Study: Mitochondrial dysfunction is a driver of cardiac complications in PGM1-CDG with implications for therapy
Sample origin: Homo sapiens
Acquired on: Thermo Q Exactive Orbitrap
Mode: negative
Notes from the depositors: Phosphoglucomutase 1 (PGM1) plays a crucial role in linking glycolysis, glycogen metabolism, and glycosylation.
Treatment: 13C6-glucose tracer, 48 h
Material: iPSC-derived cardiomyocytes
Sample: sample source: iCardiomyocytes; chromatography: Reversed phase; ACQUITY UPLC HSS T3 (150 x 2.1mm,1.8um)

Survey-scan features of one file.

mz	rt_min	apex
400.306	28.98	6.4e5
130.944	28.99	1.4e7
206.155	28.99	7.9e5
392.243	29.01	6.5e5
318.207	29.01	5.3e5
343.295	29.02	6.8e5
466.365	29.02	7.7e5
405.275	29.03	5.2e5
437.338	29.04	3.1e6
339.300	29.05	8.1e5
400.326	29.06	8.3e5
359.254	29.07	1.7e6
263.165	29.07	7.0e5
309.173	29.08	3.2e6
130.944	29.09	1.4e7
221.154	29.09	7.3e5
362.269	29.10	6.2e5
295.227	29.11	2.0e6
441.297	29.11	1.6e6
433.307	29.13	2.1e6
465.333	29.14	2.9e6
367.296	29.14	6.1e5
475.318	29.14	5.9e5
493.328	29.14	5.5e5
434.302	29.15	8.6e5
453.297	29.15	7.7e5
279.163	29.16	1.2e6
425.301	29.17	1.4e7
477.333	29.17	1.4e6
401.257	29.17	1.2e6
592.433	29.18	6.3e5
130.944	29.19	1.4e7
271.227	29.19	3.8e6
336.253	29.19	1.4e6
323.233	29.19	1.3e6
338.269	29.20	7.9e5
399.286	29.22	2.3e6
113.022	29.22	1.5e6
393.348	29.23	2.7e6
409.343	29.23	8.7e5
